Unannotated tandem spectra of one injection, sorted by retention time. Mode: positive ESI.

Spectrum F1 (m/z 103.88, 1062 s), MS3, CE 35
above 30% of base peak: 55.878
below 10%: 86.133

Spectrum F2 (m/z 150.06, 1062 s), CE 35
above 30% of base peak: 132.882
10-30%: 103.985

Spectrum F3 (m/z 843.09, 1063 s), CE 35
above 30% of base peak: 727.252 726.382 679.814
10-30%: 353.280

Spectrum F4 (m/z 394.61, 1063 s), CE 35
above 30% of base peak: 323.079 305.184 375.893 283.106 350.126 303.895
10-30%: 358.240 276.102 351.015 359.101

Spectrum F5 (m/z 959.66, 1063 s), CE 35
above 30% of base peak: 941.645 842.936 425.156 844.122
10-30%: 728.165 861.849

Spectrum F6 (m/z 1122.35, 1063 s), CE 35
above 30% of base peak: 990.165 991.209
10-30%: 666.209 555.058 878.984 891.171 878.091 732.069 778.655
below 10%: 553.271 766.290 790.208 678.297 908.934

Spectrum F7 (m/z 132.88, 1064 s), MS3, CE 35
above 30% of base peak: 86.963 104.959 84.937
10-30%: 60.889 74.877
below 10%: 114.957 56.903

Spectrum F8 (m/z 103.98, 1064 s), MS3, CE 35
above 30% of base peak: 55.853

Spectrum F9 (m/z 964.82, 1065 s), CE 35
above 30% of base peak: 926.990 818.947 849.147 815.013 776.264 738.914 927.909 729.465

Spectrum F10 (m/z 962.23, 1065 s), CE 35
above 30% of base peak: 943.072 831.560 925.922 844.769 703.248 474.574 280.177 931.479

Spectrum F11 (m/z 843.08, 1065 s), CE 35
above 30% of base peak: 675.897 780.293 554.523 798.584 712.320 723.082

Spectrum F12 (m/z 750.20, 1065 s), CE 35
above 30% of base peak: 692.170 336.654 591.498
10-30%: 714.176 651.493

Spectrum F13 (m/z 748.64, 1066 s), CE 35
above 30% of base peak: 380.256 559.237 600.542 712.309 651.119
10-30%: 229.274 618.917

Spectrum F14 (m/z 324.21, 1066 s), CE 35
above 30% of base peak: 268.232
below 10%: 308.372

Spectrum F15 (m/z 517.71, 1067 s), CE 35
above 30% of base peak: 482.303 369.456 386.173 449.694 399.230 473.011 447.683 368.221 498.964 357.355 221.099
10-30%: 380.364 402.155 422.322 272.239 456.996 499.805 390.372

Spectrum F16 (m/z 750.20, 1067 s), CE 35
above 30% of base peak: 703.904 739.979 750.195 692.299
10-30%: 523.358 601.215 602.223 619.095 681.912 710.993 616.245 646.056 426.223 641.368 713.016

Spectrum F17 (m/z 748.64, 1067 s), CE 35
above 30% of base peak: 632.180 451.635 249.172 630.950 207.387

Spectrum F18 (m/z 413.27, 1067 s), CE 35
above 30% of base peak: 301.344
10-30%: 394.829 285.170 353.332 277.901 276.129 356.193 339.272 355.338
below 10%: 368.751

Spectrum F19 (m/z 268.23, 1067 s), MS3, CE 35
above 30% of base peak: 212.140
below 10%: 252.106

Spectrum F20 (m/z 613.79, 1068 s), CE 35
above 30% of base peak: 576.917 594.937 365.141 556.330 483.340 552.040 554.981
10-30%: 497.681 578.120 546.126 409.962 557.049 368.253 567.752 549.035
below 10%: 496.952 481.791

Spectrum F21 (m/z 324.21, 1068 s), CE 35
above 30% of base peak: 268.167
below 10%: 305.812 306.670 212.135

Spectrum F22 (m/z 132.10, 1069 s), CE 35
above 30% of base peak: 85.932

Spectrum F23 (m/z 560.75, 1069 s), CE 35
above 30% of base peak: 543.389 340.013 502.903
10-30%: 489.324 460.345 525.014 434.028 471.323 401.231
below 10%: 250.072 444.152 473.146

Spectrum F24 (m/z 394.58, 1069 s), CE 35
above 30% of base peak: 276.060 377.192 347.998
10-30%: 305.100 305.825 359.211 376.132 338.962 260.140 323.325 290.103 307.206 266.027 246.894 335.155 277.176 222.795 332.185

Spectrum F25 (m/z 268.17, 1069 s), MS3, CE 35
above 30% of base peak: 212.132
below 10%: 252.178

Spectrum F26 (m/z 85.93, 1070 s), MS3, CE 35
above 30% of base peak: 68.934

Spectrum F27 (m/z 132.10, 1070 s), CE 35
above 30% of base peak: 85.925

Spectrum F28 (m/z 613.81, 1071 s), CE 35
above 30% of base peak: 556.080 418.944 602.438 482.145 568.099 595.514
10-30%: 567.132

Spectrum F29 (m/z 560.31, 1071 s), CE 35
above 30% of base peak: 543.304
10-30%: 340.162 471.423 460.158 501.219
below 10%: 523.803 431.849 541.984 370.107 462.221 428.249 361.112 531.008 518.882

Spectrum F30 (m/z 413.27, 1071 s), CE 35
above 30% of base peak: 301.274
10-30%: 395.139 377.059 345.350 189.061 356.114
below 10%: 211.071 281.130 313.215 355.248 325.320 399.774 302.277 322.926 396.019 298.028 295.153 279.944

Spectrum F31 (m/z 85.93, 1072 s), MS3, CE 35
above 30% of base peak: 68.896

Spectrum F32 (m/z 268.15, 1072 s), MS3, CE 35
above 30% of base peak: 212.158
below 10%: 251.986

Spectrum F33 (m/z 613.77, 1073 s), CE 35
above 30% of base peak: 567.710 440.213 496.919 554.364
10-30%: 477.263

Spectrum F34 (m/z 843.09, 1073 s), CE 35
above 30% of base peak: 559.014 783.005

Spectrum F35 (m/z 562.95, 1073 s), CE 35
above 30% of base peak: 544.114 468.914 545.243 340.188 460.195 447.129 490.402 342.281 392.368 448.237
10-30%: 503.962 282.814 341.362 472.113 372.126 210.052 466.204

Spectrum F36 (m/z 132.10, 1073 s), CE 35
above 30% of base peak: 85.923

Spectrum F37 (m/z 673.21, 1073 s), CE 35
above 30% of base peak: 308.911

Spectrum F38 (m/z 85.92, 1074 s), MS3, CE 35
above 30% of base peak: 68.929

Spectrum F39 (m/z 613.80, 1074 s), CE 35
above 30% of base peak: 555.165 569.218 462.887 549.067 567.395 578.548 538.183 401.176 465.349 467.031 378.084 595.426
10-30%: 496.139 533.265 482.225 484.352 554.269 200.002

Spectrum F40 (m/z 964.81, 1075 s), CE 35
above 30% of base peak: 891.506 947.211 856.521 672.833 283.710 847.309 527.619 785.063

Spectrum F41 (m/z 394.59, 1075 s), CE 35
above 30% of base peak: 349.230 303.869 321.126 315.290 276.211 287.787 377.010
10-30%: 279.259 276.966 157.164 336.925

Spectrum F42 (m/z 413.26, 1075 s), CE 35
above 30% of base peak: 301.264 376.298 188.965
10-30%: 368.778 356.954
below 10%: 282.218

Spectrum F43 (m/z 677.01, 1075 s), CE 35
above 30% of base peak: 559.318 537.203 546.368 479.930 618.393 658.142 503.268
10-30%: 455.052 510.296 640.890 465.253 591.269 594.695

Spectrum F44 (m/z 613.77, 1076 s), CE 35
above 30% of base peak: 588.251 467.217 483.289 249.266 528.028 463.117 498.208 555.358 499.125 549.006 594.968
10-30%: 437.694 577.563 567.200 590.196 447.100 487.869 509.614

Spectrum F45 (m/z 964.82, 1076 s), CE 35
above 30% of base peak: 946.194 781.039

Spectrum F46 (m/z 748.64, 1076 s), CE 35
above 30% of base peak: 485.315 594.738 257.000 587.493
10-30%: 691.103 647.853

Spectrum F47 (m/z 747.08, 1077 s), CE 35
above 30% of base peak: 631.113 687.444 621.179 709.358
10-30%: 711.234 404.872

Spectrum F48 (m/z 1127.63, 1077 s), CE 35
above 30% of base peak: 1097.663 981.658 1065.020 329.853

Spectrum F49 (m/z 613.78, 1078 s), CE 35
above 30% of base peak: 556.014
10-30%: 465.133 496.904 566.576 321.334 467.279 449.502 558.801
below 10%: 525.727 524.079 458.300 510.514 495.559 484.014 440.121 574.894 439.150 488.226

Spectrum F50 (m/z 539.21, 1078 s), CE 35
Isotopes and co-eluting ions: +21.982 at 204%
above 30% of base peak: 521.168 318.011
10-30%: 481.078 502.907 336.046 500.763
below 10%: 523.618 228.156 479.114 337.218 431.069 424.445 425.368 455.154 466.074 468.867 377.653 325.231

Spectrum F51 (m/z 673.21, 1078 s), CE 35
above 30% of base peak: 606.755 470.415 555.167 563.994 608.849
10-30%: 417.737

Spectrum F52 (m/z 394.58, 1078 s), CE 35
above 30% of base peak: 376.938 366.819
10-30%: 264.961 350.323 359.038 275.979 365.394 303.980 304.964 245.229 232.172 214.029 230.155 277.795 247.021
below 10%: 280.007 262.937 348.230

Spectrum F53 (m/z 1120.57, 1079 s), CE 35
above 30% of base peak: 813.914 394.915 324.381
10-30%: 812.871

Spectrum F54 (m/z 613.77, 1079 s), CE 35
above 30% of base peak: 523.226 467.085 546.129 498.233 240.020 404.876 274.933 437.912
10-30%: 568.199 578.459

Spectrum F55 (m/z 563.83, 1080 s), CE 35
above 30% of base peak: 474.300 365.708 400.133 445.927 385.984 515.852 459.367 535.185 527.914
10-30%: 526.720

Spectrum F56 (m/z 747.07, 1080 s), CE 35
above 30% of base peak: 539.453 710.716 671.130

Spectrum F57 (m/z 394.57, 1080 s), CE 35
above 30% of base peak: 304.253 376.409 385.983 350.105 247.120 358.898 276.216 377.138 320.021 260.058 356.769
10-30%: 305.148 278.146 349.016 263.100 275.050 233.077 279.277

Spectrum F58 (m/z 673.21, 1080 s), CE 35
above 30% of base peak: 444.077 557.197 440.207

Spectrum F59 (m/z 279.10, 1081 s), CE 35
above 30% of base peak: 150.020
10-30%: 262.162 132.994 233.034
below 10%: 261.161 103.943 166.979 204.912 116.071 136.089 216.027

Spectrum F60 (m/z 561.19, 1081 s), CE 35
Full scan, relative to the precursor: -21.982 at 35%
above 30% of base peak: 340.224 460.396 543.030
10-30%: 471.382 445.041
below 10%: 443.016 400.416 454.470

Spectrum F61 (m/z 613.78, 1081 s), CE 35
above 30% of base peak: 595.176
10-30%: 495.528 537.828 430.546

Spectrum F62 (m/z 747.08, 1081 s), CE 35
above 30% of base peak: 626.161 258.852 729.189 600.502
10-30%: 516.451

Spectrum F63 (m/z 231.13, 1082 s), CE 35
above 30% of base peak: 116.037 140.920 186.822 185.011 214.124 202.854 213.046
below 10%: 174.085 190.059 159.014 196.129 198.956 161.061 168.824 114.943

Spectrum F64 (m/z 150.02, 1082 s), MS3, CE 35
above 30% of base peak: 132.990
10-30%: 103.974

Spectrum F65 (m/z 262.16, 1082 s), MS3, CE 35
above 30% of base peak: 234.082
10-30%: 104.046 216.284 146.900 130.084
below 10%: 121.088 133.139 219.865 69.035

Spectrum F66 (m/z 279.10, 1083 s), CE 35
above 30% of base peak: 150.014
10-30%: 262.151 132.927
below 10%: 233.062 116.026 103.936 204.823 260.982

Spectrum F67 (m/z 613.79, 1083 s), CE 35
above 30% of base peak: 555.162 484.163 567.236 485.459 550.527 502.232 556.656 576.271
10-30%: 413.341 471.349 495.310 364.167

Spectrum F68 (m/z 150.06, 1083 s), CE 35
above 30% of base peak: 132.920
10-30%: 103.995

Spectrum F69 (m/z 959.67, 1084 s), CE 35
above 30% of base peak: 940.254 894.751
10-30%: 901.177

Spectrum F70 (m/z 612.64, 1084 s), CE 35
above 30% of base peak: 575.908 504.336 484.519
10-30%: 538.173 565.886 447.096 548.334

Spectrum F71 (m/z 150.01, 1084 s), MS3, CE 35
above 30% of base peak: 132.921
10-30%: 103.990

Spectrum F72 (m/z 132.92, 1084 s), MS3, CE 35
above 30% of base peak: 104.853 86.915 84.949
10-30%: 74.907 60.943
below 10%: 89.030 114.909 55.061 76.845 90.725 56.998

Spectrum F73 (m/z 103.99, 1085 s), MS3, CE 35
above 30% of base peak: 55.937
below 10%: 59.830

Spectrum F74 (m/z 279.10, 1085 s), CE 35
above 30% of base peak: 150.039
10-30%: 132.924 262.130 233.117
below 10%: 115.982 261.070 136.029 104.084

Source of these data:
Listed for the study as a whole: food metagenome, blank sample
Instrument: LTQ-FT (Thermo Fisher Scientific)
This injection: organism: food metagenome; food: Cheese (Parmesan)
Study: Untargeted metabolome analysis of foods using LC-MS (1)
